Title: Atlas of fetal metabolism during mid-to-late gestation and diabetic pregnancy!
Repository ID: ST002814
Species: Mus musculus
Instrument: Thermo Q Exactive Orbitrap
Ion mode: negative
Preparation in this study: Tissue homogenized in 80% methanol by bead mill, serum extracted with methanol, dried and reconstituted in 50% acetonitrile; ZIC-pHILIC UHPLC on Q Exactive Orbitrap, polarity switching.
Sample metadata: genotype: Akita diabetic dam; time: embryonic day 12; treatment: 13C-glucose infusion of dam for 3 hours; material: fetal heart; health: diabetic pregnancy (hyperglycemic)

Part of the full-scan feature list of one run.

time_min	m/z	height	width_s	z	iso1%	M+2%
12.14	303.012	1.4e4	24	-	-	-
12.14	379.042	1.4e4	24	-	-	-
12.14	138.909	1.4e4	79	-	-	-
12.14	146.094	1.3e4	14	-	-	-
12.14	447.007	1.2e4	20	-	-	-
12.14	205.086	1.2e4	24	-	-	-
12.14	156.951	1.2e4	76	-	-	-
12.14	289.059	1.1e4	31	-	-	-
12.19	140.982	2.6e5	24	-	-	-
12.19	117.927	9.1e4	82	-	-	-
12.19	184.933	2.9e4	93	-	-	-
12.19	184.952	2.3e4	189	-	-	-
12.19	321.014	2.2e4	31	-	-	-
12.19	265.044	2.2e4	31	-	-	-
12.19	212.088	1.7e4	24	-	-	-
12.19	427.007	1.7e4	20	-	-	-
12.19	263.080	1.4e4	20	-	-	-
12.19	94.969	1.4e4	249	-	-	-
12.19	139.974	1.3e4	17	-	-	-
12.19	467.000	1.2e4	20	-	-	-
12.25	195.905	1.1e5	65	1	8	-
12.25	114.933	3.7e4	75	-	-	-
12.25	192.910	3.1e4	86	-	-	-
12.25	278.920	2.8e4	122	-	-	-
12.25	118.925	2.4e4	79	-	-	-
12.25	156.920	1.4e4	34	-	-	-
12.25	196.894	1.2e4	69	-	-	-
12.30	260.910	1.4e4	172	-	-	-
12.36	272.883	8.3e4	97	-	-	-
12.36	276.931	8.2e4	139	-	-	-
12.36	210.003	6.5e4	17	-	-	-
12.36	175.024	2.1e4	20	-	-	-
12.36	122.023	1.2e4	277	-	-	-
12.41	138.986	4.3e4	126	-	-	-
12.41	131.992	2.7e4	20	-	-	-
12.41	143.914	2.4e4	82	-	-	-
12.41	210.991	2.3e4	13	-	-	-
12.41	242.961	2.2e4	94	-	-	-
12.41	273.883	1.9e4	79	-	-	-
12.41	173.008	1.8e4	24	-	-	-
12.41	114.957	1.6e4	344	-	-	-
12.41	277.931	1.6e4	139	-	-	-
12.47	112.003	2.5e5	17	-	-	-
12.47	364.025	1.3e5	20	1	11	-
12.47	440.020	5.6e4	20	-	-	-
12.47	164.983	3.7e4	76	-	-	-
12.47	342.031	2.9e4	20	-	-	-
12.47	462.003	2.5e4	20	-	-	-
12.47	553.131	2.1e4	14	-	-	-
12.47	380.001	2.0e4	17	-	-	-
12.47	341.191	2.0e4	24	-	-	-
12.47	380.905	1.7e4	79	-	-	-
12.47	423.038	1.6e4	34	-	-	-
12.47	104.999	1.4e4	143	-	-	-
12.47	185.008	1.4e4	17	-	-	-
12.47	200.950	1.2e4	101	-	-	-
12.53	159.526	2.3e5	20	2	15	-
12.53	183.988	1.7e5	20	1	5	-
12.53	240.051	9.6e4	17	-	-	-
12.53	494.173	7.6e4	17	1	20	-
12.53	516.155	7.1e4	17	-	-	-
12.53	424.035	6.9e4	20	-	-	-
12.53	198.987	6.2e4	17	-	-	-
12.53	358.008	5.7e4	20	-	-	-
12.53	216.050	4.8e4	20	-	-	-
12.53	225.998	4.7e4	17	-	-	-
12.53	418.039	4.4e4	17	-	-	-
12.53	358.018	3.8e4	20	-	-	-
12.53	538.138	3.7e4	17	-	-	-
12.53	386.007	3.7e4	20	-	-	-
12.53	110.023	3.5e4	20	-	-	-
12.53	663.113	2.9e4	14	-	-	-
12.53	531.149	2.8e4	20	-	-	-
12.53	641.130	2.7e4	14	-	-	-
12.53	128.526	2.6e4	14	-	-	-
12.53	419.986	2.5e4	14	-	-	-
12.53	502.012	2.4e4	14	-	-	-
12.53	379.989	2.4e4	20	-	-	-
12.53	364.013	2.3e4	24	-	-	-
12.53	173.130	1.9e4	27	-	-	-
12.53	446.017	1.9e4	17	-	-	-
12.53	440.007	1.7e4	17	-	-	-
12.53	259.920	1.6e4	143	-	-	-
12.53	172.060	1.3e4	14	-	-	-
12.53	182.009	1.3e4	14	-	-	-
12.53	532.119	1.2e4	14	-	-	-
12.53	137.990	1.2e4	129	-	-	-
12.59	178.059	6.1e4	27	-	-	-
12.59	336.898	3.7e4	150	-	-	-
12.59	213.083	3.6e4	31	-	-	-
12.59	234.004	3.2e4	20	-	-	-
12.59	173.127	3.0e4	20	-	-	-
12.59	252.014	3.0e4	20	-	-	-
12.59	391.179	2.9e4	20	-	-	-
12.59	253.076	2.8e4	27	-	-	-
12.59	320.122	2.2e4	17	-	-	-
12.59	173.081	1.9e4	34	-	-	-
12.59	302.928	1.9e4	83	-	-	-
12.59	233.030	1.7e4	20	-	-	-
12.59	316.889	1.7e4	68	-	-	-
12.59	173.110	1.6e4	20	-	-	-
12.65	131.081	2.4e5	27	1	5	-
12.65	235.078	1.1e5	31	-	-	-
12.65	369.197	1.0e5	20	1	14	-
12.65	229.061	8.7e4	31	-	-	-
12.65	347.215	8.3e4	20	-	-	-
12.65	271.081	8.2e4	27	-	-	-
12.65	293.063	8.1e4	31	-	-	-
12.65	384.191	6.3e4	31	-	-	-
12.65	279.068	6.0e4	31	-	-	-
12.65	301.050	5.9e4	31	-	-	-
12.65	174.101	5.0e4	27	-	-	-
12.65	295.033	4.9e4	31	-	-	-
12.65	257.086	4.5e4	31	-	-	-
12.65	211.059	3.9e4	27	-	-	-
12.65	362.147	3.3e4	31	-	-	-
12.65	315.044	2.8e4	34	-	-	-
12.65	373.065	2.6e4	31	-	-	-
12.65	335.025	2.4e4	27	-	-	-
12.65	156.077	2.3e4	27	-	-	-
12.65	295.042	2.0e4	24	-	-	-
12.65	251.094	1.9e4	27	-	-	-
12.65	451.042	1.7e4	24	-	-	-
12.65	445.192	1.6e4	17	-	-	-
12.65	335.901	1.2e4	123	-	-	-
12.65	319.048	1.1e4	24	-	-	-
12.65	329.071	1.1e4	17	-	-	-
12.70	355.055	1.7e4	27	-	-	-
12.70	377.036	1.6e4	27	-	-	-
12.70	251.052	1.4e4	24	-	-	-
12.70	309.028	1.2e4	24	-	-	-
12.70	317.024	1.2e4	17	-	-	-
12.70	331.009	1.2e4	24	-	-	-
12.75	455.014	1.4e4	30	-	-	-
12.75	337.026	1.2e4	17	-	-	-
12.75	241.964	1.2e4	73	-	-	-
12.81	183.029	3.2e4	69	-	-	-
12.81	239.019	1.3e4	31	-	-	-
12.87	260.929	2.7e4	122	-	-	-
12.87	221.935	1.2e4	129	-	-	-
12.93	163.986	1.8e4	90	-	-	-
12.99	198.953	1.7e5	136	-	-	-
12.99	258.920	8.0e4	147	-	-	-
12.99	209.101	4.7e4	28	-	-	-
12.99	197.957	4.5e4	122	-	-	-
12.99	299.913	1.8e4	147	-	-	-
12.99	264.943	1.3e4	83	-	-	-
12.99	188.993	1.2e4	21	-	-	-
12.99	249.094	1.2e4	24	-	-	-
12.99	243.077	1.2e4	14	-	-	-
12.99	378.879	1.1e4	38	-	-	-
13.04	220.935	9.2e4	143	-	-	-
13.04	320.895	4.2e4	95	-	-	-
13.04	199.953	2.1e4	126	-	-	-
13.10	182.956	6.8e4	60	-	-	-
13.10	182.955	6.6e4	189	-	-	-
13.10	160.968	3.3e4	122	-	-	-
13.10	182.009	1.4e4	14	-	-	-
13.16	196.975	9.8e4	18	-	-	-
13.16	182.937	7.4e4	32	-	-	-
13.16	360.887	1.6e4	162	-	-	-
13.16	360.868	1.2e4	147	-	-	-
13.22	275.935	2.6e4	125	-	-	-
13.22	112.936	2.3e4	28	-	-	-
13.22	215.046	2.2e4	173	-	-	-
13.22	297.916	2.2e4	102	-	-	-
13.22	237.091	1.8e4	341	-	-	-
13.28	317.873	2.8e4	25	-	-	-
13.28	319.898	1.3e4	155	-	-	-
13.34	94.992	1.6e5	100	-	-	-
13.34	449.104	2.6e4	18	-	-	-
13.34	183.030	2.5e4	28	-	-	-
13.34	184.934	2.4e4	74	-	-	-
13.34	209.008	1.4e4	18	-	-	-
13.40	298.913	9.4e4	143	-	-	-
13.40	358.879	1.5e4	133	-	-	-
13.46	219.939	2.6e4	129	-	-	-
13.46	257.924	2.2e4	132	-	-	-
13.52	176.941	3.3e4	173	-	-	-
13.64	182.939	3.9e4	25	-	-	-
13.64	240.022	1.6e4	162	-	-	-
13.64	266.010	1.2e4	162	-	-	-
13.70	250.036	9.5e4	179	-	-	-
13.70	194.939	2.1e4	159	-	-	-
13.70	168.947	1.7e4	135	-	-	-
13.70	214.939	1.2e4	114	-	-	-
13.76	225.003	5.0e4	25	-	-	-
13.76	284.048	1.7e4	142	-	-	-
13.76	214.933	1.4e4	139	-	-	-
13.82	268.071	2.4e4	152	-	-	-
13.82	158.975	2.1e4	166	-	-	-
13.82	150.937	2.0e4	138	-	-	-
13.82	241.994	1.5e4	18	-	-	-
13.82	182.999	1.4e4	57	-	-	-
13.82	236.921	1.3e4	149	-	-	-
13.88	182.930	4.4e4	50	-	-	-
13.88	170.081	1.4e4	297	-	-	-
13.94	182.956	5.5e4	46	-	-	-
13.94	322.847	2.4e4	28	-	-	-
13.94	182.946	2.3e4	28	-	-	-
